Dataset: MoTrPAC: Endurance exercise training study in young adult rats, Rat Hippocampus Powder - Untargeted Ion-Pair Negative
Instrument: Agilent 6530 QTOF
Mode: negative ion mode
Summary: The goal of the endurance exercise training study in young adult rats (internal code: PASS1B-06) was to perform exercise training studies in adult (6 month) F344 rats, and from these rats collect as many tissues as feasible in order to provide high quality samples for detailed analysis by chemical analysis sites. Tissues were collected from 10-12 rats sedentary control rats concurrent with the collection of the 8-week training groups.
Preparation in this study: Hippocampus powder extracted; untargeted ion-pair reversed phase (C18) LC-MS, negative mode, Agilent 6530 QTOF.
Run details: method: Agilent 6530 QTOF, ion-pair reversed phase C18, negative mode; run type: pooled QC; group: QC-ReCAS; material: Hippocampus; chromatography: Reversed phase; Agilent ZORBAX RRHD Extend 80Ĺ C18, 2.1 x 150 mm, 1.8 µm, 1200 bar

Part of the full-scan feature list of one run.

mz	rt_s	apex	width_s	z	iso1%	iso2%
1064.207	920	7.1e2	6	-	-	-
905.495	920	6.6e2	9	-	-	-
572.318	921	2.4e3	11	-	-	-
1045.666	921	1.7e3	7	1	83	-
806.502	921	1.7e3	15	-	-	-
803.330	921	1.4e3	10	-	-	-
742.273	921	1.2e3	15	-	-	-
899.236	921	1.2e3	15	1	40	-
1067.649	921	1.1e3	6	1	59	-
569.342	921	1.0e3	7	-	-	-
1023.488	921	1.0e3	17	-	-	-
785.410	921	1.0e3	6	-	-	-
608.348	921	9.3e2	4	-	-	-
566.369	921	9.2e2	6	-	-	-
792.485	921	7.9e2	9	-	-	-
413.291	922	2.5e3	4	-	-	-
809.279	922	2.4e3	10	-	-	-
573.318	922	1.6e3	5	-	-	-
648.249	922	1.6e3	9	-	-	-
894.256	922	1.2e3	14	-	-	-
1143.581	922	1.0e3	9	-	-	-
1152.627	922	1.0e3	9	1	79	-
823.610	922	8.0e2	9	-	-	-
281.249	923	2.5e3	7	1	28	-
1075.695	923	1.9e3	4	-	-	-
484.363	923	1.5e3	6	-	-	-
1058.603	923	1.2e3	7	1	99	-
141.017	923	1.1e3	16	-	-	-
381.249	923	9.2e2	6	-	-	-
616.313	923	8.0e2	6	-	-	-
503.408	924	2.5e3	5	-	-	-
481.428	924	1.8e3	5	-	-	-
504.411	924	1.6e3	4	-	-	-
915.530	924	1.6e3	6	1	65	-
570.337	924	1.4e3	9	-	-	-
508.151	924	1.3e3	10	-	-	-
733.226	924	9.8e2	10	-	-	-
827.248	924	9.0e2	8	-	-	-
792.586	924	8.9e2	19	-	-	-
1030.347	924	8.6e2	6	-	-	-
814.357	924	8.1e2	5	-	-	-
529.312	924	6.7e2	8	-	-	-
859.543	925	2.5e3	6	-	-	-
505.176	925	2.0e3	8	-	-	-
918.508	925	1.7e3	5	-	-	-
1104.683	925	1.6e3	6	-	-	-
435.130	925	1.4e3	7	-	-	-
395.248	925	1.3e3	5	-	-	-
699.383	925	1.2e3	6	-	-	-
750.318	925	1.1e3	9	-	-	-
694.432	925	9.2e2	8	-	-	-
922.853	925	8.0e2	7	-	-	-
999.641	925	6.8e2	5	-	-	-
856.569	926	2.5e3	6	-	-	-
631.494	926	1.8e3	6	1	44	-
584.203	926	1.8e3	8	-	-	-
696.404	926	1.8e3	7	1	66	-
941.545	926	1.5e3	4	-	-	-
560.325	926	1.2e3	6	-	-	-
904.568	926	1.1e3	8	-	-	-
1189.659	926	1.1e3	6	1	76	-
581.229	926	1.1e3	10	-	-	-
506.323	926	8.3e2	11	-	-	-
770.418	926	8.3e2	7	-	-	-
988.157	926	7.7e2	5	-	-	-
669.180	926	7.4e2	5	-	-	-
583.513	927	2.6e3	9	-	-	-
879.646	927	2.4e3	4	1	70	-
907.546	927	2.2e3	5	1	51	-
933.558	927	1.9e3	5	1	53	-
953.660	927	1.8e3	4	1	64	-
587.179	927	1.4e3	9	-	-	-
315.233	927	1.1e3	11	-	-	-
566.353	927	1.0e3	6	-	-	-
582.166	927	9.0e2	8	-	-	-
633.353	927	7.7e2	9	-	-	-
509.146	928	2.0e3	7	-	-	-
497.189	928	2.0e3	6	-	-	-
491.240	928	1.9e3	6	-	-	-
607.494	928	1.7e3	6	-	-	-
759.459	928	1.3e3	4	-	-	-
1018.536	928	1.1e3	6	-	-	-
500.229	928	1.1e3	6	-	-	-
875.530	928	1.1e3	10	1	58	-
590.154	928	9.1e2	9	-	-	-
955.969	928	8.1e2	8	-	-	-
762.432	929	1.7e3	5	-	-	-
949.540	929	1.3e3	3	-	-	-
579.190	929	1.2e3	6	-	-	-
1179.630	929	9.6e2	5	-	-	-
573.240	929	8.7e2	4	-	-	-
312.172	929	8.7e2	30	-	-	-
868.062	929	8.6e2	15	2	78	-
836.581	929	8.5e2	7	-	-	-
921.849	929	8.0e2	9	-	-	-
542.300	929	7.4e2	10	-	-	-
576.218	929	6.9e2	5	-	-	-
840.274	929	6.7e2	10	-	-	-
1024.210	930	2.5e3	6	1	40	-
1194.163	930	1.6e3	7	1	36	-
